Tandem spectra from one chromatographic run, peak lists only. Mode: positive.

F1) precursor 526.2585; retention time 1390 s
mz,intensity
478.465,281
454.803,275
388.970,269
309.103,287
308.091,425
223.932,293
220.176,898
219.175,999
203.141,299
162.020,359

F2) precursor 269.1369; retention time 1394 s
mz,intensity
269.134,999
252.962,315
243.821,299
243.086,307
197.044,283
191.033,362
174.986,307
167.995,307
157.934,354
148.986,330

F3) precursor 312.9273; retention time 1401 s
mz,intensity
303.161,762
294.920,880
281.888,736
276.906,999
269.926,670
261.139,683
256.940,697
243.920,749
235.006,683
212.926,618

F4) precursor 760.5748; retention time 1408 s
mz,intensity
721.342,359
707.687,447
704.670,298
695.201,377
656.674,473
652.965,359
555.282,421
536.306,315
184.103,701
184.072,999

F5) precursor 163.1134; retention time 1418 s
mz,intensity
154.956,678
151.063,838
138.051,735
137.055,907
133.977,999
128.045,907
127.994,666
115.969,643
110.045,987
106.964,678

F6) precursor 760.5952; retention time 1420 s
mz,intensity
760.601,486
751.875,240
666.396,280
625.382,293
624.686,240
600.707,306
255.130,280
184.103,346
184.070,999
125.001,280

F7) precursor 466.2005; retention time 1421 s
mz,intensity
466.197,999
448.203,349
406.849,342
394.219,342
389.153,335
384.860,342
359.883,342
354.879,322
263.868,355
253.133,362

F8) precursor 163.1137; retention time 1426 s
mz,intensity
142.982,405
137.057,413
130.045,462
129.042,421
128.051,999
119.048,512
110.036,438
105.048,454
101.947,694
84.872,421

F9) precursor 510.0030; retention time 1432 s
mz,intensity
491.253,716
471.846,733
450.846,816
442.843,682
416.829,999
413.842,733
405.175,749
386.851,866
297.205,666
235.125,782

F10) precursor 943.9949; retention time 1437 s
mz,intensity
943.999,999
864.129,365
815.669,382
805.891,374
800.414,382
790.689,339
760.701,321
739.776,339
666.633,321
589.362,330

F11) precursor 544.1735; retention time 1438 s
mz,intensity
508.288,347
498.490,502
480.472,999
466.505,389
464.883,449
460.243,341
392.815,341
338.871,329
311.117,341
308.098,443

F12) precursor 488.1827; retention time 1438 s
mz,intensity
488.187,999
468.909,353
465.865,557
462.186,367
428.859,564
428.508,326
427.887,347
426.428,360
405.872,360
383.165,380

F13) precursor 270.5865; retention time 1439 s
mz,intensity
253.142,827
233.073,796
231.916,952
215.047,890
209.053,718
197.066,890
191.099,999
180.951,718
170.963,874
151.109,702

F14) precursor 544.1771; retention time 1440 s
mz,intensity
522.484,311
522.155,306
498.494,999
490.491,295
480.493,300
451.509,295
394.835,300
373.918,289
296.841,279
283.929,279

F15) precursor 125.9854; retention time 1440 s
mz,intensity
115.977,999
104.186,207
64.895,999

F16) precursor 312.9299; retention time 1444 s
mz,intensity
310.280,456
302.964,447
295.915,482
294.960,456
294.914,999
276.909,605
260.908,464
232.944,464
212.092,456
184.100,421

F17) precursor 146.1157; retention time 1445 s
mz,intensity
143.977,374
142.984,381
134.977,374
133.979,999
125.984,381
125.968,453
112.008,374
105.953,374
103.956,604
97.957,546

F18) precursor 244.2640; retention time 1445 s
mz,intensity
244.266,999
242.116,304
230.933,304
212.147,397
212.063,304
197.021,443
158.031,423
136.067,404
134.949,370
120.992,397

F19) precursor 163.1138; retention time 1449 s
mz,intensity
149.060,568
140.059,522
137.058,999
131.074,504
128.048,816
121.043,568
119.049,568
117.973,495
110.046,486
106.965,513

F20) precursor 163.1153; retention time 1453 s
mz,intensity
152.946,575
149.063,444
140.059,868
133.981,494
132.970,394
128.049,999
124.973,515
115.967,474
110.040,565
101.033,676

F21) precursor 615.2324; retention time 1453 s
mz,intensity
532.279,811
518.207,936
502.280,811
396.837,796
374.445,999
270.148,827
241.120,842
235.021,889
226.121,780
159.087,796

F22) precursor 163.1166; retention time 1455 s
mz,intensity
155.960,552
149.075,687
147.050,562
140.060,572
138.053,593
133.976,999
128.050,989
120.054,593
118.030,687
111.029,562

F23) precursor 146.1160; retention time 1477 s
mz,intensity
133.978,303
133.953,277
131.053,324
130.005,601
124.973,999
121.966,350
115.971,277
106.967,303
103.955,371
97.954,282

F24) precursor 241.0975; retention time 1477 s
mz,intensity
226.172,549
203.014,619
198.134,999
174.098,788
149.068,802
147.972,605
144.001,591
138.986,830
138.959,563
64.938,605

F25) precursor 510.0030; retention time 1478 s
mz,intensity
494.947,208
491.011,235
467.880,212
465.797,208
454.807,204
434.137,223
332.093,196
290.931,188
205.050,208
155.152,999

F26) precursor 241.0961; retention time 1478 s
mz,intensity
231.163,731
231.084,760
214.936,879
206.960,999
200.945,820
195.125,731
193.943,745
162.119,910
156.950,790
134.064,731

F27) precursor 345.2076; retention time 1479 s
mz,intensity
345.209,999
320.203,482
290.895,491
229.148,535
187.910,482
170.101,902
156.007,579
147.080,596
145.098,473
135.074,622

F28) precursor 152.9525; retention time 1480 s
mz,intensity
152.954,821
151.082,474
134.943,796
128.052,999
123.081,440
119.041,381
116.924,390
110.978,398
110.040,406
57.008,372

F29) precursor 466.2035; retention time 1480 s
mz,intensity
466.197,999
446.240,306
419.179,287
406.174,282
375.170,287
363.703,296
359.891,234
355.858,239
346.168,244
199.772,249

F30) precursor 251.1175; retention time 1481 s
mz,intensity
234.953,554
231.048,337
216.936,522
215.955,375
215.934,369
210.098,401
202.091,344
201.086,344
198.927,999
175.926,356

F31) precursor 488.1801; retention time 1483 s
mz,intensity
488.180,999
485.106,351
464.872,476
446.873,542
429.850,410
420.176,318
410.874,337
383.448,331
363.198,344
195.039,318

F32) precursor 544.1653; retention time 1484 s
mz,intensity
544.166,500
499.496,477
498.995,425
498.554,380
498.497,999
463.126,395
392.841,410
338.910,388
299.131,462
185.042,380

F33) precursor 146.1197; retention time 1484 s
mz,intensity
142.984,384
133.979,429
131.956,307
124.973,340
122.971,423
121.966,775
119.045,371
115.971,391
106.960,346
103.954,999

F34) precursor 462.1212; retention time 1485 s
mz,intensity
462.120,999
406.180,390
379.824,331
330.396,325
326.048,296
314.843,313
298.980,313
250.112,473
210.116,331
182.050,461

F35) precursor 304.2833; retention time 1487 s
mz,intensity
304.285,999
290.907,337
284.878,337
276.123,423
274.032,392
214.922,306
206.894,454
200.951,417
136.927,368
122.080,472

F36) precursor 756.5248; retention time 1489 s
mz,intensity
699.775,250
644.704,268
624.081,292
593.081,329
583.243,250
567.120,335
365.134,244
288.298,323
184.070,999
124.999,341

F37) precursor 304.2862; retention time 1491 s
mz,intensity
294.919,861
289.207,892
281.976,677
281.052,677
265.061,846
263.003,677
188.057,999
185.070,753
158.976,738
137.032,723

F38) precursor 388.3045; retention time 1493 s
mz,intensity
388.308,999
374.964,246
343.897,256
318.863,260
313.213,232
248.187,270
245.148,251
175.036,237
149.036,251
144.098,360

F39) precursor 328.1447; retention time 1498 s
mz,intensity
326.033,439
308.136,476
299.912,448
298.124,999
296.187,486
295.914,495
275.132,635
271.117,476
268.132,476
244.772,542

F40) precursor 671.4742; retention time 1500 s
mz,intensity
588.763,659
466.170,574
435.339,457
404.254,489
300.215,489
243.166,478
197.163,680
186.122,999
129.103,882
128.825,542

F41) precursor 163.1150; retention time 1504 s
mz,intensity
149.061,934
139.053,574
138.853,537
137.056,555
130.049,527
129.035,500
128.051,999
119.047,555
110.043,555
101.036,546

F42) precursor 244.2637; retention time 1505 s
mz,intensity
244.263,999
239.936,205
202.049,171
181.907,161
172.036,152
167.032,161
165.107,161
160.966,199
154.944,152
151.966,161

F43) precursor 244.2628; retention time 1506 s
mz,intensity
244.264,999
230.927,375
221.918,356
221.152,503
220.940,325
198.921,293
195.050,382
164.923,274
140.989,344
132.006,414

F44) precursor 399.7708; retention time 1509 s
mz,intensity
399.773,698
395.222,657
386.749,862
376.853,630
355.014,630
339.210,999
337.159,643
314.226,657
297.925,657
127.086,698

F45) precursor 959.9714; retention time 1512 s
mz,intensity
909.538,624
882.663,713
876.742,624
840.577,678
782.557,803
732.137,999
682.331,678
531.142,749
523.320,660
429.245,857

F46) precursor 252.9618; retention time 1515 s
mz,intensity
236.939,435
236.777,413
234.946,999
230.928,318
217.937,301
216.940,385
211.096,301
198.924,603
193.094,290
158.932,318

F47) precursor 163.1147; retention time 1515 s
mz,intensity
159.012,344
154.961,351
151.062,379
149.036,407
142.989,379
137.055,648
133.975,999
131.053,344
125.999,372
117.960,344

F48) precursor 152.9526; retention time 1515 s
mz,intensity
152.952,600
149.048,813
137.059,506
134.943,666
129.048,586
125.979,453
117.928,652
116.931,999
110.987,693
54.008,679

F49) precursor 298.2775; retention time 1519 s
mz,intensity
281.266,304
280.265,999
277.112,209
270.273,186
269.916,201
257.237,213
250.945,205
249.002,249
245.962,190
133.076,233

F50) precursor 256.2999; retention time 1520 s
mz,intensity
256.297,999
252.960,210
234.954,348
211.033,207
200.930,204
198.912,214
195.020,190
170.018,190
143.946,180
110.145,180

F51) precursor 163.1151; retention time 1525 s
mz,intensity
155.970,401
150.065,416
140.054,416
137.053,999
128.051,878
124.972,636
119.042,462
116.967,386
113.045,424
110.040,689

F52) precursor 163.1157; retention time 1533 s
mz,intensity
147.047,599
143.979,599
137.058,841
128.055,610
124.971,599
119.951,620
119.043,999
118.029,631
101.034,789
100.017,599

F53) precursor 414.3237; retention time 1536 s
mz,intensity
414.318,999
411.100,379
395.768,372
368.879,331
360.831,372
333.828,386
301.019,331
284.861,344
265.243,338
130.058,331

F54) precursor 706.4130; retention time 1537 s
mz,intensity
706.419,999
603.010,495
598.322,460
466.320,469
322.967,443
184.073,556
179.053,730
159.082,556
141.003,460
109.116,513

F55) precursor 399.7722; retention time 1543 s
mz,intensity
379.037,337
339.218,999
339.006,343
331.215,350
327.093,368
322.213,400
270.086,418
253.114,343
240.932,362
163.015,468

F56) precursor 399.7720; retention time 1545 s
mz,intensity
399.766,983
388.272,404
357.890,396
339.223,880
321.205,999
313.202,555
274.147,389
265.022,420
245.912,412
163.011,389

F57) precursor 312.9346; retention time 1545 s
mz,intensity
298.083,527
294.920,694
281.912,518
279.913,490
276.905,999
272.934,537
256.268,555
245.127,444
225.114,564
124.083,509

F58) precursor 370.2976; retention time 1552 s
mz,intensity
370.293,999
364.079,257
362.748,228
357.921,263
340.370,268
338.213,297
272.855,251
268.928,291
243.061,245
90.013,297

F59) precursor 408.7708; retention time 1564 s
mz,intensity
399.770,852
397.757,720
396.275,735
395.760,779
394.772,764
386.828,881
386.773,999
361.976,720
354.891,691
299.235,940

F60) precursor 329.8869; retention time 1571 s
mz,intensity
321.197,224
320.105,999
319.244,224
312.736,266
301.081,243
299.909,327
296.911,219
292.894,224
291.905,243
281.914,257

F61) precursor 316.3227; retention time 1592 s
mz,intensity
316.320,999
313.046,75
303.013,77
295.911,71
294.919,116
293.964,87
281.909,78
212.213,84
202.949,68
120.056,80

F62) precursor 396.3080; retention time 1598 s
mz,intensity
377.898,656
366.001,545
339.215,696
331.213,827
321.207,999
319.191,858
295.191,535
291.888,575
258.118,605
162.941,787

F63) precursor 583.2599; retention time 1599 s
mz,intensity
583.254,999
519.779,315
513.479,349
483.471,396
465.226,329
434.216,362
425.825,422
343.123,362
298.129,429
297.115,382

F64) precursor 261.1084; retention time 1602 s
mz,intensity
246.979,880
235.953,836
235.925,999
226.935,761
223.034,969
221.158,985
212.915,761
194.085,820
149.017,775
116.950,791

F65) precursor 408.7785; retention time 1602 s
mz,intensity
396.267,951
387.268,999
386.760,557
386.474,547
384.853,557
371.415,605
359.857,768
339.219,970
313.205,797
306.244,538

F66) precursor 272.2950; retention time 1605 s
mz,intensity
272.294,999
266.955,198
260.930,141
232.941,123
221.942,148
219.078,173
198.109,134
195.117,164
193.009,125
186.938,127

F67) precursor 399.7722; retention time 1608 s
mz,intensity
393.994,436
361.874,428
357.222,531
339.219,555
331.214,999
322.949,412
321.215,523
313.214,611
274.852,468
125.001,396

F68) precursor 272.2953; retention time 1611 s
mz,intensity
270.315,999
269.914,428
262.162,443
242.897,407
232.924,613
229.079,421
221.143,392
191.947,457
167.083,378
157.020,385

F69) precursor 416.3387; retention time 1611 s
mz,intensity
416.336,999
399.766,487
378.396,504
368.883,478
360.174,652
338.107,617
329.038,452
327.165,460
263.933,530
110.979,460

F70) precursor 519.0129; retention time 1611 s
mz,intensity
507.494,533
499.011,481
498.485,999
482.855,451
478.326,385
465.874,481
462.270,370
421.201,444
408.251,400
309.104,437

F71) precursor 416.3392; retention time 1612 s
mz,intensity
416.336,999
404.162,509
399.766,355
391.134,349
368.906,349
360.171,570
359.165,441
332.887,337
231.266,349
176.005,343

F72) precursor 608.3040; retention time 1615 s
mz,intensity
608.300,999
439.769,354
436.751,397
408.789,531
399.007,390
370.867,347
286.020,333
171.120,333
149.135,383
146.075,397

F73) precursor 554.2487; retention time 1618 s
mz,intensity
554.244,999
546.694,299
531.083,264
508.741,287
506.438,299
487.159,304
466.814,264
322.889,327
265.090,281
184.062,258

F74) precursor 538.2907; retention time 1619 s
mz,intensity
521.530,999
516.190,755
513.474,604
498.482,674
468.293,662
458.904,592
396.290,604
305.083,744
264.272,685
131.051,824

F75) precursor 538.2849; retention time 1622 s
mz,intensity
538.282,999
507.992,379
507.493,606
498.497,496
490.941,386
488.332,379
413.264,579
282.279,400
264.259,420
148.003,393

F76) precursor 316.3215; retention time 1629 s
mz,intensity
316.322,999
311.911,197
300.081,202
297.133,258
289.160,366
274.913,206
273.299,263
259.910,235
243.942,197
109.143,216

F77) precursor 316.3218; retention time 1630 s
mz,intensity
316.318,999
314.307,251
298.311,342
296.297,385
251.907,315
251.093,283
243.055,315
136.932,331
125.137,256
106.084,246

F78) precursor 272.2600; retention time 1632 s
mz,intensity
272.257,999
250.936,315
248.112,368
234.949,376
233.123,458
230.940,330
222.058,390
216.127,323
197.130,360
116.939,406

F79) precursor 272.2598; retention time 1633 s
mz,intensity
272.261,999
254.111,514
251.901,564
238.915,445
233.135,495
229.070,445
228.928,445
211.016,475
194.920,643
158.960,475

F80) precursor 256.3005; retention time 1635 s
mz,intensity
256.299,999
234.942,113
221.945,104
214.948,104
214.920,113
213.921,104
203.910,106
195.906,131
109.926,104
105.069,135

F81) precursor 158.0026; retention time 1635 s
mz,intensity
142.985,943
135.977,312
133.975,999
125.968,305
124.972,312
116.976,430
115.041,333
106.994,506
106.958,805
99.957,305

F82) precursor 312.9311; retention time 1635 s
mz,intensity
300.898,629
296.298,629
296.040,606
294.921,999
293.926,584
278.905,640
272.241,550
228.159,573
193.070,550
166.988,606

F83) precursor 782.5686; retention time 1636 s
mz,intensity
782.560,999
734.470,306
650.392,266
628.858,329
600.509,393
599.501,543
577.519,537
568.797,289
504.359,283
184.075,450

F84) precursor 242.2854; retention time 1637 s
mz,intensity
242.284,999
239.935,331
230.939,323
208.930,359
200.934,302
189.128,374
150.065,323
134.936,288
120.953,338
101.000,338

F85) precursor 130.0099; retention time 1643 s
mz,intensity
121.996,999
118.019,609
116.926,531
100.992,671
83.119,453
83.105,734

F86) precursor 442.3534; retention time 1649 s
mz,intensity
442.357,999
412.852,687
409.264,749
407.849,637
401.952,662
400.757,637
374.334,662
344.882,649
147.081,649
144.104,712

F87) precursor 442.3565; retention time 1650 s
mz,intensity
429.353,562
399.257,508
397.999,446
356.932,446
345.939,544
331.208,660
296.845,428
144.099,999
124.997,464
97.099,535

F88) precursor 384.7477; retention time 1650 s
mz,intensity
337.025,613
331.214,999
329.890,590
328.217,738
309.888,590
302.895,715
300.871,568
284.130,659
269.920,568
264.880,681

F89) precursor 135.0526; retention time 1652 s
mz,intensity
129.961,577
124.971,999
116.928,531
110.973,655
97.991,640
97.960,780

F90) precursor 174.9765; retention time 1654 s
mz,intensity
174.975,403
172.011,532
156.965,999
153.123,459
151.081,540
143.084,451
142.989,427
138.973,443
107.991,395
106.994,435

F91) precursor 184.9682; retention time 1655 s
mz,intensity
184.970,412
172.053,571
163.042,436
142.995,412
142.980,420
133.982,880
127.105,396
124.976,999
115.970,611
91.054,404

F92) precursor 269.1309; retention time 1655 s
mz,intensity
266.949,388
254.099,999
239.081,395
234.933,380
213.941,440
212.138,507
203.142,365
197.102,365
168.085,358
167.995,380

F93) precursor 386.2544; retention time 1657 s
mz,intensity
384.746,727
346.894,701
339.900,688
331.210,999
320.090,675
298.846,778
296.931,714
281.882,675
264.925,662
257.171,999

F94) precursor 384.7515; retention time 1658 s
mz,intensity
383.226,528
366.298,574
364.933,643
352.893,562
341.199,539
331.221,666
324.094,528
313.200,999
308.911,689
293.181,689

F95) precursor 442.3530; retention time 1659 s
mz,intensity
442.351,999
415.831,398
412.843,384
408.009,356
401.106,321
387.183,342
372.155,321
328.980,377
312.954,314
124.995,405

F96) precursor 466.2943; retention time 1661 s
mz,intensity
466.288,819
428.755,513
425.833,504
419.179,486
400.271,513
378.225,513
368.879,549
311.268,585
240.026,558
184.073,999

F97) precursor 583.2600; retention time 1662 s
mz,intensity
519.762,347
488.521,323
371.124,317
343.131,999
315.136,300
285.107,306
273.128,306
271.120,306
224.127,300
164.064,323

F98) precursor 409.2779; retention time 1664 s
mz,intensity
388.897,988
387.149,624
378.810,681
350.861,760
331.229,999
322.217,659
313.212,885
295.182,681
279.294,760
224.104,624

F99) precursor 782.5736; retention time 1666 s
mz,intensity
782.569,999
780.565,290
600.489,354
577.518,330
523.372,271
500.313,251
420.267,241
370.780,251
184.073,364
146.984,369

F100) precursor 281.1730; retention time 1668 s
mz,intensity
269.920,652
261.046,759
250.127,679
242.956,719
223.932,666
197.114,772
180.944,746
165.069,986
156.936,679
95.055,999

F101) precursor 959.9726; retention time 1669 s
mz,intensity
959.960,999
907.077,372
842.188,400
825.605,390
700.754,336
622.343,327
583.293,400
547.327,309
397.063,345
322.078,363

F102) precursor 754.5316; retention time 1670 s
mz,intensity
754.543,619
753.027,353
743.351,360
708.328,293
571.457,300
545.890,326
312.055,273
184.074,999
148.111,346
146.983,346

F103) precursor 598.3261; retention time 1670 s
mz,intensity
544.794,343
480.328,283
411.077,271
386.199,271
331.210,313
288.143,427
287.137,999
271.094,307
269.907,313
107.096,277

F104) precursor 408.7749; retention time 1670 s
mz,intensity
395.756,790
395.254,657
339.211,676
331.213,894
315.202,609
313.207,999
311.187,904
303.175,609
295.201,837
104.119,542

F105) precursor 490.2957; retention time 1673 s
mz,intensity
490.296,718
482.265,436
444.796,373
430.887,366
418.768,359
406.289,366
374.819,352
349.094,387
252.144,401
184.072,999

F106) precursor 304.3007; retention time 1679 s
mz,intensity
304.297,999
291.050,271
286.926,282
265.926,282
260.939,277
257.997,282
247.884,297
247.258,287
212.229,430
114.995,323

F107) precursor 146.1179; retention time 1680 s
mz,intensity
146.116,717
142.984,435
133.979,538
131.958,598
130.006,478
123.962,845
121.965,999
115.971,512
111.978,418
105.957,461

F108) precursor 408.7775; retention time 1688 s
mz,intensity
394.760,553
391.267,598
372.861,535
360.325,642
331.209,580
313.199,999
295.199,624
293.194,518
266.150,518
184.073,518

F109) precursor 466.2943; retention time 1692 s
mz,intensity
466.288,903
446.847,406
418.451,310
364.128,310
290.961,363
193.955,315
184.073,999
166.062,353
158.111,342
125.002,390

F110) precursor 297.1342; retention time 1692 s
mz,intensity
297.133,999
291.138,343
274.918,343
258.035,393
250.942,606
227.097,343
212.917,500
178.013,343
164.990,362
102.088,400

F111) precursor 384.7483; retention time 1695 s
mz,intensity
382.920,429
372.306,479
349.886,545
334.133,471
327.180,719
313.206,619
311.191,999
295.194,446
291.160,438
262.913,462

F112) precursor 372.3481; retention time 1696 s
mz,intensity
372.344,999
370.351,354
354.888,376
331.087,361
313.191,376
270.280,517
263.029,390
258.972,347
210.904,468
129.093,708

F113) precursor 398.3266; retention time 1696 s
mz,intensity
398.329,407
357.226,244
340.224,278
339.219,999
333.265,270
331.209,692
322.220,374
321.212,333
313.206,607
295.194,248

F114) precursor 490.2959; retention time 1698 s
mz,intensity
490.292,607
448.863,432
447.861,286
444.737,331
442.179,326
402.833,296
185.075,371
184.071,999
163.024,291
104.106,281

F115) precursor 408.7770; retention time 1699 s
mz,intensity
406.722,344
395.771,999
394.760,587
385.742,367
355.187,446
331.018,367
313.204,559
311.190,491
293.182,350
227.106,333

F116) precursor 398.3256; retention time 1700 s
mz,intensity
398.330,376
357.755,226
357.232,321
339.220,999
331.215,675
322.217,303
321.219,408
313.194,361
295.204,248
272.153,204

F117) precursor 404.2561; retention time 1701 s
mz,intensity
395.773,329
394.765,458
385.756,530
362.828,290
338.908,273
331.216,424
314.032,268
311.188,999
295.195,480
293.182,268

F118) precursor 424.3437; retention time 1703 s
mz,intensity
424.341,999
396.738,532
374.867,486
359.898,550
331.215,477
307.170,486
299.902,486
258.898,477
236.912,477
152.008,477

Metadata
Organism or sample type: Mus musculus
Instrument: maXis
Material: brain
Data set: Autism MIA mouse model 20140808
